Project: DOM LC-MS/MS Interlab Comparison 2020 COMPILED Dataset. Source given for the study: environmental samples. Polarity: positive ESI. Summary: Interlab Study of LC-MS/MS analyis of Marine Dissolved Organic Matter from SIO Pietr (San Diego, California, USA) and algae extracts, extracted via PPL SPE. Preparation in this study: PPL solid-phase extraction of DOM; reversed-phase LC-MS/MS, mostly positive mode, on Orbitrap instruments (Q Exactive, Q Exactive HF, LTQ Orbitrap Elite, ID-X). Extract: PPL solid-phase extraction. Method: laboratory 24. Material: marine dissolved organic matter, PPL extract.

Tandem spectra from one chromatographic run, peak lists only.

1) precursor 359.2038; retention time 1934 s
<masses>62.9548 119.9106 220.2791 313.1979 359.2042</masses>
<heights>6.0 7.3 9.6 8.9 100.0</heights>

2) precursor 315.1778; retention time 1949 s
<masses>50.9236 107.8811 252.1830 283.3165 315.1780</masses>
<heights>2.3 2.2 2.8 2.5 100.0</heights>

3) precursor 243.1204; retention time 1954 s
<masses>54.9537 63.9940 119.0147 208.1091 243.1207</masses>
<heights>5.1 5.4 6.1 6.1 100.0</heights>

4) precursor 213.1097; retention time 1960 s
<masses>76.1010 111.9773 211.2514 213.1098</masses>
<heights>5.1 6.5 6.1 100.0</heights>

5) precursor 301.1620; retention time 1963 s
<masses>83.9269 116.9207 215.0292 301.1621</masses>
<heights>4.1 4.2 4.1 100.0</heights>

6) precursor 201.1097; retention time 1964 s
<masses>123.0808 123.1168 126.8728 128.1314 138.9659 201.1104</masses>
<heights>6.9 17.1 5.4 4.7 5.8 100.0</heights>

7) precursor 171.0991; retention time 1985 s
<masses>69.0698 83.9236 84.9543 95.0574 102.0721 108.9129 111.0804 113.9249 118.0927 125.0961 140.1030 144.9728 171.0992</masses>
<heights>8.0 4.8 5.3 5.1 5.0 5.6 12.1 5.3 5.7 7.5 5.7 5.6 100.0</heights>

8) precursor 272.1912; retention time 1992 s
<masses>50.0879 50.4307 50.4756 70.3445 99.4055 103.6936 105.6929 167.2727 217.4931 226.5375 247.0074 272.1912</masses>
<heights>4.0 3.8 3.9 4.0 4.1 4.7 4.1 5.3 13.8 5.2 5.1 100.0</heights>

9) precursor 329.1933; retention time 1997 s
<masses>98.9841 163.2078 174.9919 229.1045 329.1936</masses>
<heights>26.0 6.8 7.2 34.4 100.0</heights>

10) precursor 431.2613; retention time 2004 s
<masses>107.9942 132.8233 247.7312 431.2614</masses>
<heights>5.4 6.3 6.9 100.0</heights>

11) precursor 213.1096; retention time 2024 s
<masses>105.9414 153.0905 213.1099</masses>
<heights>5.9 5.8 100.0</heights>

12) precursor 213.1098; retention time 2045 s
<masses>153.0914 213.1099</masses>
<heights>8.4 100.0</heights>

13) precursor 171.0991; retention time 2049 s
<masses>83.0856 89.0709 103.9607 154.0868 171.0992</masses>
<heights>9.8 9.1 5.5 6.4 100.0</heights>

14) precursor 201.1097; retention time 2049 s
<masses>81.9988 123.1168 137.8318 148.8983 168.1499 201.1102</masses>
<heights>4.2 11.6 3.9 4.4 4.4 100.0</heights>

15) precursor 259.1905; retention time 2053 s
<masses>108.9310 129.0549 149.1323 218.0721 219.7624 245.1750</masses>
<heights>36.8 47.7 51.9 100.0 49.0 49.3</heights>

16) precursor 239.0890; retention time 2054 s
<masses>54.0612 220.0527 239.0899</masses>
<heights>6.0 15.7 100.0</heights>

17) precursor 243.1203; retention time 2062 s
<masses>85.0082 102.0794 120.0579 229.1796 243.1207</masses>
<heights>5.6 5.9 5.4 7.5 100.0</heights>

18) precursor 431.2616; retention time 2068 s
<masses>50.0190 62.9280 144.0384 215.0518 431.2612</masses>
<heights>5.3 5.9 6.3 6.3 100.0</heights>
